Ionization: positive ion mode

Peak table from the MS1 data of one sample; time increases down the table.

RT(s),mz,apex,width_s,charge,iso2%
720,522.290,1.2e1,4,-,-
721,335.272,7.1e1,15,-,-
721,379.306,3.5e1,16,-,-
721,484.386,3.3e1,12,-,-
721,533.365,2.0e1,6,-,-
721,445.314,6.4e1,15,-,-
721,459.333,1.5e1,4,-,-
721,322.282,1.1e1,4,-,-
722,313.239,7.1e1,5,-,-
723,241.886,2.3e1,5,-,-
723,125.969,1.4e1,4,-,-
723,416.298,1.1e1,5,-,-
723,149.954,1.4e1,5,-,-
724,130.963,2.2e1,16,-,-
725,440.350,3.5e1,8,-,-
725,140.953,1.7e1,4,-,-
725,101.070,2.1e1,21,-,-
725,380.325,2.0e1,3,-,-
725,117.959,1.8e1,4,-,-
727,410.340,1.9e1,5,-,-
728,186.968,4.2e1,6,-,-
728,115.966,3.4e1,7,-,-
728,112.960,1.0e1,4,-,-
730,313.236,6.5e1,4,1,-
730,158.960,6.1e1,4,-,-
730,497.345,4.7e1,14,-,-
730,489.338,3.1e1,4,-,-
730,423.333,1.9e1,4,-,-
730,366.336,1.9e1,5,-,-
730,165.989,1.6e1,4,-,-
731,371.274,4.3e1,7,-,-
731,396.329,2.8e1,3,-,-
731,241.883,2.4e1,4,-,-
732,128.948,2.7e1,18,-,-
733,380.335,1.2e1,5,-,-
733,186.966,4.1e1,3,-,-
733,522.362,3.8e1,5,-,-
734,349.294,1.4e1,7,-,-
735,182.969,4.7e1,4,-,-
735,143.962,4.6e1,12,-,-
735,366.381,1.3e1,4,-,-
735,184.986,4.5e1,25,-,-
735,117.960,1.5e1,8,-,-
736,242.887,1.1e1,6,-,-
737,522.352,4.7e1,15,-,-
737,110.017,5.0e1,47,-,-
737,178.994,1.1e1,4,-,-
738,125.967,1.9e1,4,-,-
738,243.888,1.8e1,6,-,-
738,283.231,1.1e1,6,-,-
739,102.506,1.1e1,4,-,-
740,113.962,5.1e1,6,-,-
740,143.958,3.9e1,5,-,-
740,101.070,1.6e1,9,-,-
742,158.960,5.9e1,13,-,-
742,241.884,2.1e1,6,-,-
743,184.988,5.7e1,5,-,-
743,523.344,1.6e1,5,-,-
743,140.993,3.4e1,6,-,-
743,154.967,2.9e1,6,-,-
743,145.956,2.2e1,6,-,-
744,371.282,1.6e1,3,-,-
744,101.075,1.6e1,4,-,-
745,115.966,3.2e1,17,-,-
745,156.988,1.6e1,8,-,-
745,313.902,1.3e1,8,-,-
745,101.509,1.3e1,12,-,-
747,186.950,2.2e1,5,-,-
747,130.966,1.7e1,9,-,-
747,184.983,4.8e1,12,-,-
747,143.958,4.6e1,5,-,-
747,113.016,2.9e1,43,-,-
747,223.992,2.3e1,4,-,-
747,111.980,1.4e1,9,-,-
748,140.998,3.2e1,8,-,-
749,138.974,1.8e1,6,-,-
751,117.960,1.5e1,3,-,-
751,186.978,3.1e1,3,-,-
752,149.021,2.3e1,4,-,-
752,137.969,1.6e1,3,-,-
753,301.141,3.5e1,18,-,-
753,522.356,2.8e1,5,-,-
753,512.406,1.5e1,5,-,-
754,115.964,3.4e1,12,-,-
754,128.951,2.0e1,8,-,-
755,223.987,3.4e1,10,-,-
755,100.954,1.0e1,4,-,-
756,165.985,2.4e1,5,-,-
756,149.024,2.4e1,6,-,-
756,137.964,1.5e1,6,-,-
756,178.991,1.2e1,4,-,-
757,473.335,2.6e1,6,-,-
757,517.366,1.8e1,6,-,-
757,112.966,1.1e1,4,-,-
758,158.963,5.3e1,31,-,-
758,195.991,1.3e1,5,-,-
759,113.965,4.7e1,22,-,-
759,140.997,3.3e1,7,-,-
759,142.991,2.3e1,13,-,-
759,243.889,2.2e1,6,1,-
759,130.965,1.6e1,8,-,-
759,117.964,1.6e1,5,-,-
759,101.507,1.1e1,7,-,-
759,102.029,1.1e1,10,-,-
760,113.015,2.8e1,7,-,-
760,138.979,1.4e1,10,-,-
761,145.954,2.6e1,14,-,-
761,128.952,2.2e1,6,-,-
761,407.328,1.1e1,5,-,-
761,141.959,5.5e1,6,-,-
762,101.071,2.2e1,26,-,-
762,468.379,1.4e1,3,-,-
763,130.968,1.5e1,3,-,-
763,473.345,3.2e1,7,-,-
764,241.885,2.9e1,6,-,-
764,313.904,1.5e1,5,-,-
764,243.885,2.7e1,6,-,-
765,182.966,5.1e1,9,-,-
766,145.960,2.4e1,5,-,-
767,182.969,4.8e1,4,-,-
767,137.964,1.9e1,5,-,-
767,101.007,1.1e1,5,-,-
768,115.965,3.4e1,17,-,-
768,100.014,1.5e1,8,-,-
769,429.316,4.2e1,13,-,-
769,125.960,1.5e1,7,-,-
770,407.344,1.2e1,5,-,-
770,108.965,1.1e1,3,-,-
770,143.960,5.6e1,34,-,-
771,154.970,2.9e1,8,-,-
771,128.948,1.9e1,7,-,-
772,101.067,1.5e1,4,-,-
772,113.963,4.0e1,21,-,-
772,284.911,1.4e1,5,-,-
773,182.965,5.8e1,9,-,-
773,223.989,3.5e1,12,-,-
773,130.968,1.3e1,5,-,-
773,186.977,3.3e1,3,-,-
774,130.963,1.1e1,5,-,-
774,145.957,3.1e1,4,-,-
775,101.008,1.1e1,16,-,-
775,140.995,3.9e1,7,-,-
775,363.315,1.3e1,7,-,-
776,128.951,1.8e1,5,-,-
777,385.292,4.2e1,4,-,-
777,101.507,1.0e1,33,-,-
778,113.965,3.8e1,5,-,-
778,110.017,3.5e1,55,-,-
778,117.959,1.7e1,17,-,-
779,142.988,2.1e1,10,-,-
779,137.962,2.1e1,5,-,-
779,140.992,3.9e1,5,-,-
780,144.979,1.5e1,5,-,-
781,385.294,3.8e1,5,-,-
781,128.952,1.4e1,3,-,-
781,223.989,3.7e1,8,-,-
781,108.962,1.4e1,6,-,-
781,114.012,1.1e1,11,-,-
782,531.261,1.4e1,4,-,-
783,337.272,3.7e1,10,-,-
783,145.953,3.1e1,4,-,-
783,142.993,2.0e1,8,-,-
784,243.882,3.1e1,11,-,-
785,178.987,1.1e1,9,-,-
786,341.268,3.2e1,6,-,-
786,128.953,1.7e1,8,-,-
786,130.964,1.4e1,4,-,-
786,340.347,1.2e1,4,-,-
786,126.970,1.0e1,5,-,-
787,113.961,3.1e1,5,-,-
787,112.519,2.7e1,6,-,-
787,140.955,2.0e1,4,-,-
787,113.966,3.1e1,18,-,-
787,156.989,1.7e1,3,-,-
788,111.519,5.0e1,45,-,-
788,101.071,2.5e1,12,-,-
789,195.995,1.5e1,3,-,-
789,284.907,1.5e1,2,-,-
789,531.258,1.2e1,6,-,-
790,154.971,3.5e1,5,-,-
790,223.989,3.4e1,7,-,-
790,158.961,3.7e1,29,-,-
792,165.984,2.9e1,5,-,-
792,244.890,1.3e1,5,-,-
794,101.073,2.5e1,5,-,-
794,114.016,1.1e1,5,-,-
794,145.955,2.8e1,10,-,-
794,156.984,1.3e1,6,-,-
794,195.994,1.2e1,4,-,-
795,337.273,4.4e1,6,-,-
795,297.249,1.3e1,4,-,-
795,139.990,7.3e1,8,-,-
796,142.989,1.9e1,10,-,-
796,186.980,3.3e1,4,-,-
797,112.517,3.6e1,46,-,-
798,340.353,1.4e1,4,-,-
799,154.967,2.7e1,15,-,-
799,297.235,1.4e1,3,-,-
799,140.995,5.0e1,22,-,-
799,137.963,1.7e1,7,-,-
